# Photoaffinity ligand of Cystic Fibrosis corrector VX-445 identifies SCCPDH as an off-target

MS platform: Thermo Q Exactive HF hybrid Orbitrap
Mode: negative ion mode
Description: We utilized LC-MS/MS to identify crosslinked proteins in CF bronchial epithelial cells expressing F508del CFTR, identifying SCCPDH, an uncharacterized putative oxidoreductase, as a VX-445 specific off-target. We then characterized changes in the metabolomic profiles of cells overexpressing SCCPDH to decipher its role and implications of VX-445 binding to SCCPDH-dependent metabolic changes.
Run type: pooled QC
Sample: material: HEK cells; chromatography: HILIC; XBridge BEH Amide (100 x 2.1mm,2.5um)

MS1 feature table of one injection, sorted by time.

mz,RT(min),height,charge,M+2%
363.008,2.44,3.3e4,-,-
774.530,2.44,5.3e4,-,-
337.010,2.44,3.9e4,-,-
387.006,2.44,3.5e4,-,-
135.026,2.45,2.0e5,-,-
288.986,2.45,7.1e4,-,-
236.971,2.45,4.2e4,-,-
319.002,2.46,5.9e4,-,-
323.006,2.46,9.5e4,-,-
99.926,2.46,8.8e4,-,-
229.952,2.47,1.1e5,-,-
355.020,2.47,9.7e4,-,-
160.029,2.47,9.6e4,-,-
144.958,2.48,1.1e5,-,-
448.180,2.48,2.2e5,-,-
234.976,2.50,1.2e5,-,-
186.994,2.50,9.1e4,-,-
221.012,2.50,2.1e5,-,-
760.514,2.50,1.7e5,-,-
174.059,2.51,1.1e5,-,-
192.998,2.52,1.2e5,-,-
226.994,2.52,9.7e4,-,-
276.992,2.53,7.9e4,-,-
157.011,2.53,1.3e5,-,-
103.003,2.53,1.1e5,-,-
341.004,2.53,9.6e4,-,-
134.030,2.53,7.8e4,-,-
88.817,2.54,1.9e5,-,-
252.088,2.54,1.1e5,-,-
308.998,2.54,9.7e4,-,-
485.338,2.54,7.5e4,-,-
250.995,2.55,8.0e4,-,-
387.026,2.55,6.0e4,-,-
88.966,2.55,8.5e4,-,-
144.959,2.55,7.2e4,-,-
433.012,2.55,6.6e4,-,-
337.029,2.55,6.0e4,-,-
788.545,2.56,1.3e5,-,-
188.949,2.56,1.2e5,-,-
373.010,2.56,9.4e4,-,-
886.554,2.56,8.0e4,-,-
283.001,2.56,6.2e4,-,-
117.018,2.56,6.0e4,-,-
89.011,2.56,1.3e5,-,-
431.015,2.56,5.7e4,-,-
465.018,2.56,5.3e4,-,-
487.021,2.57,6.9e4,-,-
413.025,2.57,4.7e4,-,-
887.566,2.57,1.2e5,-,-
383.015,2.57,8.0e4,-,-
320.998,2.57,5.2e4,-,-
295.002,2.57,3.4e4,-,-
307.002,2.58,6.3e4,-,-
358.995,2.58,5.3e4,-,-
483.009,2.58,5.1e4,-,-
885.551,2.58,1.4e5,-,-
437.023,2.58,8.2e4,-,-
145.050,2.58,5.4e4,-,-
468.993,2.58,3.8e4,-,-
393.018,2.58,3.8e4,-,-
323.006,2.59,6.3e4,-,-
467.015,2.59,4.5e4,-,-
154.992,2.59,4.5e4,-,-
440.999,2.59,4.2e4,-,-
435.008,2.59,3.5e4,-,-
187.031,2.59,9.1e4,-,-
423.008,2.59,6.9e4,-,-
305.023,2.59,5.8e4,-,-
175.061,2.59,4.6e4,-,-
395.014,2.59,4.5e4,-,-
168.066,2.60,2.2e5,-,-
162.998,2.60,4.8e4,-,-
150.055,2.60,5.5e4,-,-
463.004,2.60,4.3e4,-,-
497.025,2.60,4.0e4,-,-
331.002,2.60,3.5e4,-,-
427.003,2.60,3.1e4,-,-
78.919,2.61,9.4e4,-,-
367.020,2.61,5.8e4,-,-
469.030,2.61,5.4e4,-,-
419.033,2.61,4.8e4,-,-
348.993,2.61,3.8e4,-,-
461.025,2.61,3.6e4,-,-
180.989,2.61,4.7e4,-,-
223.000,2.61,4.6e4,-,-
513.019,2.61,4.1e4,-,-
501.037,2.61,4.0e4,-,-
346.997,2.61,3.7e4,-,-
350.990,2.61,3.7e4,-,-
299.015,2.61,3.3e4,-,-
196.072,2.62,5.5e4,-,-
431.033,2.62,4.9e4,-,-
218.988,2.62,4.5e4,-,-
449.006,2.62,4.4e4,-,-
344.999,2.62,3.6e4,-,-
493.012,2.62,3.4e4,-,-
415.003,2.62,4.4e4,-,-
238.995,2.62,4.3e4,-,-
515.015,2.62,4.1e4,-,-
473.005,2.62,4.1e4,-,-
565.012,2.62,3.9e4,-,-
188.049,2.62,3.6e4,-,-
430.996,2.62,3.3e4,-,-
490.996,2.62,3.2e4,-,-
545.025,2.62,3.0e4,-,-
888.570,2.63,6.5e4,-,-
417.017,2.63,6.0e4,-,-
313.052,2.63,4.1e4,-,-
408.993,2.63,3.9e4,-,-
481.031,2.63,3.2e4,-,-
241.758,2.63,3.0e4,-,-
80.917,2.64,1.3e5,-,-
324.993,2.64,5.1e4,-,-
187.032,2.64,5.1e4,-,-
283.001,2.64,4.6e4,-,-
481.012,2.64,3.9e4,-,-
369.036,2.64,3.5e4,-,-
368.999,2.64,6.0e4,-,-
220.766,2.64,5.4e4,-,-
451.002,2.64,4.7e4,-,-
499.003,2.64,4.6e4,-,-
418.996,2.64,4.0e4,-,-
212.998,2.64,3.8e4,-,-
204.989,2.64,3.4e4,-,-
529.012,2.64,3.3e4,-,-
298.996,2.64,3.1e4,-,-
477.000,2.64,2.9e4,-,-
88.818,2.65,7.3e4,-,-
466.996,2.65,3.7e4,-,-
322.995,2.65,3.3e4,-,-
247.000,2.65,4.1e4,-,-
313.012,2.65,3.4e4,-,-
255.026,2.65,3.2e4,-,-
169.007,2.65,2.9e4,-,-
367.003,2.66,5.4e4,-,-
271.001,2.66,4.4e4,-,-
394.997,2.66,3.8e4,-,-
500.999,2.66,3.5e4,-,-
432.994,2.66,3.4e4,-,-
433.048,2.66,3.0e4,-,-
501.018,2.66,2.9e4,-,-
274.996,2.66,5.2e4,-,-
329.005,2.66,4.3e4,-,-
88.967,2.66,4.1e4,-,-
244.985,2.66,4.0e4,-,-
223.008,2.66,2.9e4,-,-
85.029,2.67,1.4e5,-,-
89.041,2.67,1.1e5,-,-
333.018,2.67,5.0e4,-,-
335.014,2.67,4.1e4,-,-
467.033,2.67,3.1e4,-,-
206.988,2.67,3.0e4,-,-
861.552,2.67,1.5e5,-,-
371.015,2.67,5.2e4,-,-
189.040,2.67,4.8e4,-,-
403.002,2.67,4.2e4,-,-
537.018,2.67,3.7e4,-,-
405.000,2.67,3.4e4,-,-
547.022,2.67,3.2e4,-,-
479.015,2.67,3.2e4,-,-
226.761,2.67,3.0e4,-,-
525.019,2.67,3.0e4,-,-
452.999,2.67,2.9e4,-,-
222.764,2.67,1.2e5,-,-
338.989,2.67,3.2e4,-,-
425.006,2.67,2.9e4,-,-
300.992,2.68,4.3e4,-,-
259.063,2.68,3.4e4,-,-
499.021,2.68,3.1e4,-,-
509.025,2.68,3.0e4,-,-
111.008,2.69,8.3e4,-,-
833.520,2.69,4.8e4,-,-
384.994,2.69,3.8e4,-,-
272.998,2.69,3.7e4,-,-
396.993,2.69,3.5e4,-,-
224.763,2.69,9.1e4,-,-
353.004,2.69,3.9e4,-,-
374.990,2.69,3.5e4,-,-
392.999,2.69,3.4e4,-,-
266.990,2.69,3.4e4,-,-
353.024,2.69,3.1e4,-,-
579.028,2.69,3.0e4,-,-
551.034,2.69,3.0e4,-,-
889.580,2.70,5.1e4,-,-
505.012,2.70,5.0e4,-,-
403.021,2.70,3.7e4,-,-
304.987,2.70,3.6e4,-,-
519.027,2.70,3.3e4,-,-
397.030,2.70,3.1e4,-,-
479.034,2.70,2.9e4,-,-
468.993,2.70,2.9e4,-,-
401.005,2.70,6.3e4,-,-
382.997,2.70,3.8e4,-,-
386.990,2.70,3.3e4,-,-
531.028,2.70,3.2e4,-,-
541.013,2.70,3.1e4,-,-
487.002,2.70,2.9e4,-,-
250.739,2.71,3.9e4,-,-
268.985,2.71,2.9e4,-,-
862.555,2.71,8.7e4,-,-
491.016,2.71,3.4e4,-,-
437.006,2.72,2.9e4,-,-
299.015,2.72,3.6e4,-,-
387.009,2.72,3.3e4,-,-
485.025,2.73,3.4e4,-,-
583.041,2.73,3.0e4,-,-
561.038,2.73,3.0e4,-,-
381.018,2.73,4.4e4,-,-
89.028,2.74,1.9e5,-,-
88.817,2.74,7.6e4,-,-
89.232,2.74,6.9e4,-,-
397.012,2.74,3.7e4,-,-
445.031,2.74,3.6e4,-,-
279.007,2.74,2.9e4,-,-
206.789,2.75,6.3e4,-,-
180.812,2.75,5.5e4,-,-
417.000,2.75,4.3e4,-,-
361.011,2.75,3.7e4,-,-
269.005,2.75,3.5e4,-,-
208.786,2.75,3.4e4,-,-
828.564,2.75,3.2e4,-,-
204.791,2.76,4.9e4,-,-
419.015,2.76,2.9e4,-,-
178.815,2.76,1.1e5,-,-
176.817,2.76,7.1e4,-,-
337.010,2.77,4.5e4,-,-
379.002,2.77,4.0e4,-,-
459.010,2.77,2.9e4,-,-
835.536,2.78,2.0e5,1,14
863.567,2.78,1.8e5,1,16
242.064,2.78,4.7e4,-,-
228.966,2.78,4.5e4,-,-
140.985,2.79,5.1e4,-,-
188.061,2.81,1.4e5,-,-
186.922,2.82,3.0e4,-,-
132.867,2.83,1.4e5,-,-
807.504,2.83,3.2e4,-,-
267.009,2.85,3.0e4,-,-
89.232,2.86,3.7e4,-,-
190.060,2.86,4.7e4,-,-
89.040,2.87,3.6e4,-,-
116.928,2.89,9.4e4,-,-
132.867,2.90,2.0e5,-,-
106.041,2.90,2.2e5,-,-
189.858,2.91,5.5e4,-,-
187.860,2.93,8.2e4,-,-
164.835,2.94,1.0e5,-,-
106.040,2.94,7.9e4,-,-
141.867,2.96,3.1e4,-,-
189.033,2.97,1.9e5,-,-
155.046,2.97,5.2e4,-,-
162.022,2.97,5.0e4,-,-
301.048,2.97,3.5e4,-,-
265.083,3.01,1.0e5,-,-
160.061,3.04,1.7e5,-,-
106.040,3.04,4.9e4,-,-
132.867,3.04,1.9e5,-,-
180.917,3.05,3.2e4,-,-
135.030,3.05,9.7e4,-,-
178.920,3.05,7.6e4,-,-
106.041,3.06,1.3e5,-,-
132.867,3.06,2.0e5,-,-
174.001,3.07,5.7e4,-,-
106.041,3.08,1.3e5,-,-
146.982,3.11,4.3e4,-,-
192.033,3.11,3.0e4,-,-
132.867,3.12,1.9e5,-,-
116.928,3.13,8.8e4,-,-
134.046,3.14,1.8e5,-,-
281.036,3.14,5.7e4,-,-
106.040,3.16,5.2e4,-,-
134.046,3.17,1.9e5,-,-
132.867,3.17,1.8e5,-,-
279.039,3.17,1.8e5,-,-
243.062,3.18,1.9e5,-,-
357.055,3.18,5.8e4,-,-
134.046,3.19,2.0e5,-,-
313.099,3.20,5.5e4,-,-
89.021,3.20,3.6e4,-,-
289.068,3.21,5.9e4,-,-
306.058,3.21,9.2e4,-,-
106.041,3.22,1.1e5,-,-
162.041,3.22,5.1e4,-,-
357.125,3.22,4.5e4,-,-
134.046,3.23,2.0e5,-,-
302.066,3.23,1.8e5,1,33
266.090,3.27,3.0e4,-,-
175.024,3.28,4.5e4,-,-
331.078,3.28,9.2e4,1,-
171.946,3.28,4.8e4,-,-
199.022,3.31,1.4e5,-,-
329.085,3.31,6.1e4,-,-
230.960,3.31,4.4e4,-,-
354.106,3.32,1.7e5,1,-
201.088,3.33,4.4e4,-,-
106.040,3.33,2.3e5,-,-
197.006,3.33,1.3e5,1,-
144.967,3.35,3.0e4,-,-
380.082,3.35,3.1e4,-,-
227.937,3.35,2.9e4,-,-
154.996,3.37,4.9e4,-,-
171.986,3.38,3.3e4,-,-
200.986,3.38,4.3e4,-,-
106.041,3.39,8.6e4,-,-
151.025,3.40,1.8e5,-,-
371.086,3.40,3.1e4,-,-
75.009,3.46,8.1e4,-,-
106.041,3.47,5.5e4,-,-
106.041,3.50,7.7e4,-,-
106.040,3.54,1.1e5,-,-
157.036,3.55,2.3e5,1,-
106.041,3.58,6.4e4,-,-
106.040,3.61,6.7e4,-,-
106.040,3.64,1.2e5,-,-
146.965,3.66,4.2e4,-,-
173.045,3.67,7.4e4,-,-
106.041,3.67,6.9e4,-,-
146.982,3.67,3.2e4,-,-
106.040,3.72,1.0e5,-,-
106.041,3.74,1.2e5,-,-
307.112,3.79,6.0e4,-,-
106.040,3.79,6.0e4,-,-
106.041,3.81,9.5e4,-,-
116.035,3.84,3.5e4,-,-
157.011,3.84,1.6e5,-,-
201.038,3.85,2.0e5,1,-
224.999,3.85,3.6e4,-,-
194.103,3.86,1.7e5,1,-
106.041,3.86,1.4e5,-,-
248.960,3.86,2.9e4,-,-
106.041,3.87,7.2e4,-,-
180.972,3.87,3.2e4,-,-
146.923,3.87,3.1e4,-,-
94.981,3.88,1.0e5,-,-
347.121,3.88,3.5e4,-,-
257.089,3.88,3.0e4,-,-
152.996,3.88,5.8e4,-,-
102.948,3.88,3.4e4,-,-
174.001,3.89,1.2e5,-,-
258.916,3.89,2.9e4,-,-
187.047,3.90,3.3e4,-,-
175.024,3.92,3.3e4,-,-
236.999,3.92,3.1e4,-,-
451.038,3.93,3.0e4,-,-
192.928,3.93,3.6e4,-,-
419.032,3.94,4.0e4,-,-
98.907,3.94,3.8e4,-,-
136.862,3.94,1.1e5,-,-
323.014,3.94,9.0e4,-,-
235.926,3.94,4.8e4,-,-
223.020,3.94,4.7e4,-,-
186.922,3.94,3.2e4,-,-
215.023,3.95,1.5e5,-,-
128.996,3.95,4.2e4,-,-
214.993,3.95,2.9e4,-,-
219.068,3.96,5.9e4,-,-
286.996,3.96,4.4e4,-,-
273.017,3.97,7.5e4,-,-
351.008,3.97,6.2e4,-,-
305.023,3.97,5.4e4,-,-
167.055,3.97,1.3e5,-,-
257.006,3.97,3.5e4,-,-
248.999,3.97,2.9e4,-,-
212.998,3.98,3.1e4,-,-
164.996,3.98,3.0e4,-,-
264.991,3.98,3.5e4,-,-
134.046,3.98,1.5e5,-,-
144.041,3.98,6.0e4,-,-
145.050,3.98,4.1e4,-,-
144.030,3.98,3.4e4,-,-
241.010,3.98,8.7e4,-,-
130.992,3.98,6.0e4,-,-
200.998,3.98,3.9e4,-,-
191.013,3.98,3.7e4,-,-
154.992,3.99,3.5e4,-,-
73.029,3.99,4.7e4,-,-
262.130,3.99,6.1e4,-,-
115.020,3.99,3.3e4,-,-
142.992,3.99,3.0e4,-,-
208.072,4.00,7.5e4,-,-
188.092,4.00,5.0e4,-,-
369.036,4.00,3.4e4,-,-
255.026,4.00,4.0e4,-,-
330.117,4.00,3.7e4,-,-
144.102,4.00,7.1e4,-,-
94.995,4.01,9.4e4,-,-
144.991,4.01,9.3e4,-,-
176.997,4.01,7.3e4,-,-
337.029,4.01,4.7e4,-,-
92.996,4.02,1.5e5,-,-
107.025,4.02,5.5e4,-,-
415.021,4.02,5.0e4,-,-
127.001,4.02,4.4e4,-,-
162.982,4.02,4.3e4,-,-
365.024,4.02,3.9e4,-,-
116.995,4.02,3.8e4,-,-
102.056,4.02,3.5e4,-,-
233.004,4.02,3.3e4,-,-
299.015,4.02,3.3e4,-,-
287.032,4.02,3.1e4,-,-
